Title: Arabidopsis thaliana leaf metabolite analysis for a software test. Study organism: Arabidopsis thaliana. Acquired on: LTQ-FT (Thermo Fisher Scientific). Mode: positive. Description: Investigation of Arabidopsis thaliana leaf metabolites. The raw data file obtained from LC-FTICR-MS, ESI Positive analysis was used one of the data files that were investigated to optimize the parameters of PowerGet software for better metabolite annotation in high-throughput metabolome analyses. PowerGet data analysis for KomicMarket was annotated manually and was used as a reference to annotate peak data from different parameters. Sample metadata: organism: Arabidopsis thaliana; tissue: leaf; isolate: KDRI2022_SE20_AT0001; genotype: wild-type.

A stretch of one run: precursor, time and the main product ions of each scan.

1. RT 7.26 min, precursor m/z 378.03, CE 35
309.93:100

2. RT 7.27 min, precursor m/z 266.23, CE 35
166.10:11 174.11:7 180.23:7 190.98:4 202.14:63 203.06:5 220.20:14 221.17:9 222.20:5 238.08:100 239.17:5 243.25:7 248.13:30 249.22:43

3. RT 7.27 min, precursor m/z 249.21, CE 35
101.25:6 104.29:2 114.43:10 115.14:35 117.06:14 172.66:38 173.29:100 175.14:9 230.47:4 231.09:7

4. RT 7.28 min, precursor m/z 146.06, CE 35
61.31:2 81.25:8 87.20:31 98.23:30 100.37:5 101.19:48 129.10:100

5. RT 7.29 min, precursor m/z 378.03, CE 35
309.89:100

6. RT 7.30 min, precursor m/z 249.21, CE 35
101.24:6 104.30:2 113.96:3 115.13:32 116.56:2 117.27:12 172.30:12 173.07:100 175.02:7 231.08:7

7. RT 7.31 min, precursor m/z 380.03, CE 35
311.88:100

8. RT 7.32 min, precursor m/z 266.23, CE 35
166.08:8 176.97:6 202.10:44 206.11:6 207.22:5 219.99:44 221.09:9 222.18:7 236.91:5 237.96:100 239.94:7 248.23:22 249.12:30 251.20:6

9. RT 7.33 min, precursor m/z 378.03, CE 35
309.92:100

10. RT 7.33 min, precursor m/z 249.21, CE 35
86.40:6 101.12:4 114.37:10 115.21:32 117.24:16 133.06:4 162.22:3 172.59:34 173.24:100 174.97:11 189.00:3 203.12:4 221.20:6 230.95:24

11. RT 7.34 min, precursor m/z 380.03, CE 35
311.87:100

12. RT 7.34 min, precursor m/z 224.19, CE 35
178.20:5 183.07:3 196.18:2 206.55:28 207.17:100

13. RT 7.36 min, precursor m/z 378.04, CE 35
309.90:100

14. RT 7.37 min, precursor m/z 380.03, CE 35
310.01:5 311.01:21 311.97:100

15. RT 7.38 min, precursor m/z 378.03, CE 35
309.90:100

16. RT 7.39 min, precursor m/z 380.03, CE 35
311.41:24 312.08:100

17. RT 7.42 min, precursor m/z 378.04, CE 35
309.91:100

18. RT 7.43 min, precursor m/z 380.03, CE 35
311.91:100

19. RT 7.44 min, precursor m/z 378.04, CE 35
309.88:100

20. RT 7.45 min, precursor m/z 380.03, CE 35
311.89:100

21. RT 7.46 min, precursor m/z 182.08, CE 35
136.20:25 165.08:100

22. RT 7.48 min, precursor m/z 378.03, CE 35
309.88:100

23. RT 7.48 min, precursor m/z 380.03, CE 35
309.96:3 311.17:20 311.94:100

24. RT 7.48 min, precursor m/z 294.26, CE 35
173.14:3 249.02:100

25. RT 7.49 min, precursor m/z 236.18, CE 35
86.29:100 87.27:49

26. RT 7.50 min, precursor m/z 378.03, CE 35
309.90:100

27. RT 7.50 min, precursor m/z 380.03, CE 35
311.24:12 311.95:100

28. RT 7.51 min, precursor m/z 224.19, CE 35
207.07:100

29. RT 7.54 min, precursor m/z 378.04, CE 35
309.91:100

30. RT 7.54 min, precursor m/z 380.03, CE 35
310.09:2 311.86:100

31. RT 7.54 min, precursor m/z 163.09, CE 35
81.35:7 89.30:26 99.41:6 101.35:6 107.29:100 117.05:16 118.26:4 121.34:5 131.15:4 135.19:9 142.22:23 145.13:28 146.20:56 150.47:7

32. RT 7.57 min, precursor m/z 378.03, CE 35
309.93:100

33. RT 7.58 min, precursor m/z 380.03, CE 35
310.01:3 311.18:16 311.96:100

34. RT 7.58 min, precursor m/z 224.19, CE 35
178.22:2 183.13:2 207.08:100

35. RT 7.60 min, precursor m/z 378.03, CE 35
309.92:100

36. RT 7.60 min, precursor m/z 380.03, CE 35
311.90:100

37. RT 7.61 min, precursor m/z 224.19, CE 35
178.12:3 182.88:3 207.05:100

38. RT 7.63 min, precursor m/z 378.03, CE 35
309.91:100

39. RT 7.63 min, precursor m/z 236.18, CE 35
86.30:100 87.32:48

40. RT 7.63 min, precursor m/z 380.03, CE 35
311.93:100

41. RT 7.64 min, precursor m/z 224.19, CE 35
178.11:4 183.13:3 196.13:2 206.55:18 207.16:100

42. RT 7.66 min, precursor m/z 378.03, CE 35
309.88:100

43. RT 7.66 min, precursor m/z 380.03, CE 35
311.91:100

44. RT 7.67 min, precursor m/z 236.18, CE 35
86.29:100 87.31:52

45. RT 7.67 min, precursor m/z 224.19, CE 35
178.14:4 183.08:3 207.07:100

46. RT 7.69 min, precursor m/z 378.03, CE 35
309.95:100

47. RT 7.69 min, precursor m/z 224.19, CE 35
178.11:3 183.10:3 207.11:100

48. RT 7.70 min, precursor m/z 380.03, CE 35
311.86:100

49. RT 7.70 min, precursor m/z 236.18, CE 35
86.28:100 87.29:45

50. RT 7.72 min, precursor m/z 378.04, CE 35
309.92:100

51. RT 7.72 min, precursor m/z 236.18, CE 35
86.32:100 87.29:49

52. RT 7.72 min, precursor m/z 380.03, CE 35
310.17:2 311.85:100

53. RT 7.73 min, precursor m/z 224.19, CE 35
177.98:4 182.98:3 207.09:100

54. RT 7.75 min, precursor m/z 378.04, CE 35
309.89:100

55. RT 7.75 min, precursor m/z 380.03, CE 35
310.12:3 311.84:100

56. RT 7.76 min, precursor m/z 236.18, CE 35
86.30:100 87.38:54

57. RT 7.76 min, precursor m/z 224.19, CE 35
178.19:3 183.01:3 207.06:100

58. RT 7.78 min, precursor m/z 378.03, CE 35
309.88:100

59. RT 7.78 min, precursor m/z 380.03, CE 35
311.88:100

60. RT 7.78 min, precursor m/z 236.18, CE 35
86.30:100 87.29:51
